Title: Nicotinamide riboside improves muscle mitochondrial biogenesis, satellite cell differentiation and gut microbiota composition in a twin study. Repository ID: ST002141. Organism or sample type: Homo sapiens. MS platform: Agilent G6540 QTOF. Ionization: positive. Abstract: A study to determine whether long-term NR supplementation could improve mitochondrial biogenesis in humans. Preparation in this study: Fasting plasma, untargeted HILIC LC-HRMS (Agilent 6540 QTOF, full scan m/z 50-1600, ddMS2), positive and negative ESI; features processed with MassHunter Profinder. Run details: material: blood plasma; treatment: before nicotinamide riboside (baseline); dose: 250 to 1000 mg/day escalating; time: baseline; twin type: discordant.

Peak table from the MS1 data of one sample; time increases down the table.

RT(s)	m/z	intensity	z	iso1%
187	127.936	4.3e2	-	-
187	229.196	4.0e2	-	-
188	468.389	2.4e3	-	-
188	86.909	1.3e3	-	-
188	497.424	9.8e2	-	-
188	239.149	8.9e2	-	-
188	391.344	7.1e2	-	-
188	234.222	6.5e2	-	-
188	201.103	4.8e2	-	-
188	125.938	7.5e2	-	-
188	162.127	5.1e2	-	-
188	679.504	4.3e2	-	-
188	166.085	4.3e2	-	-
188	211.141	4.0e2	-	-
189	213.142	5.0e2	-	-
189	195.146	4.9e2	-	-
189	193.143	4.3e2	-	-
189	347.317	3.9e2	-	-
189	212.143	1.2e3	-	-
189	537.535	1.1e3	-	-
189	157.133	7.7e2	-	-
189	541.450	6.7e2	-	-
189	229.200	5.9e2	-	-
189	251.184	5.2e2	-	-
189	265.114	5.1e2	-	-
189	185.165	3.9e2	-	-
190	203.065	7.1e2	-	-
190	702.535	6.7e2	-	-
190	213.195	5.9e2	-	-
190	181.169	4.7e2	-	-
190	111.091	4.4e2	-	-
190	453.787	4.2e2	-	-
191	132.102	2.0e3	-	-
191	122.055	6.6e2	-	-
191	365.342	5.4e2	-	-
191	114.055	7.6e2	-	-
191	199.130	6.4e2	-	-
191	176.074	5.3e2	-	-
192	288.290	1.9e3	-	-
192	266.224	5.6e2	-	-
192	226.106	5.6e2	-	-
192	237.232	4.9e2	-	-
192	672.523	4.9e2	-	-
192	688.517	4.0e2	-	-
192	139.049	4.6e2	-	-
193	407.237	7.4e2	-	-
194	60.080	8.4e2	-	-
194	464.192	6.9e2	-	-
194	585.478	5.5e2	-	-
194	206.191	5.2e2	-	-
194	194.118	2.1e3	-	-
194	425.366	7.1e2	-	-
195	227.172	1.1e3	-	-
196	701.409	1.3e3	1	45
196	422.302	9.1e2	-	-
196	281.090	7.9e2	-	-
196	274.871	6.6e2	-	-
196	112.896	5.2e2	-	-
196	376.297	1.0e3	-	-
196	230.186	7.2e2	-	-
196	322.289	6.1e2	-	-
196	213.144	5.9e2	-	-
196	694.681	4.7e2	-	-
196	181.134	4.2e2	-	-
197	610.719	8.3e2	-	-
197	266.152	8.1e2	-	-
197	575.491	7.7e2	1	51
197	466.293	5.8e2	-	-
197	778.642	5.3e2	-	-
197	862.610	4.9e2	-	-
197	780.637	4.4e2	-	-
197	199.125	4.0e2	-	-
197	712.650	2.3e3	-	-
197	183.005	1.1e3	-	-
197	798.613	8.7e2	-	-
197	227.156	5.1e2	-	-
198	1048.495	2.6e3	1	42
198	1214.418	2.1e3	1	48
198	156.043	1.4e3	-	-
198	1302.378	1.1e3	-	-
198	1382.337	1.1e3	-	-
198	882.570	1.1e3	-	-
198	546.727	8.6e2	-	-
198	1090.475	7.8e2	1	78
198	630.691	5.7e2	-	-
199	1130.456	2.2e3	1	45
199	503.334	1.8e3	-	-
199	1384.338	1.8e3	1	49
199	429.297	1.3e3	-	-
199	1298.378	1.3e3	-	-
199	1550.260	8.5e2	1	72
199	1510.277	7.4e2	1	88
199	1341.354	7.3e2	-	-
199	630.684	7.2e2	-	-
199	1467.301	6.6e2	-	-
199	1175.432	6.5e2	-	-
199	1004.512	5.8e2	-	-
199	462.765	5.6e2	-	-
199	326.038	4.8e2	-	-
199	838.589	4.6e2	-	-
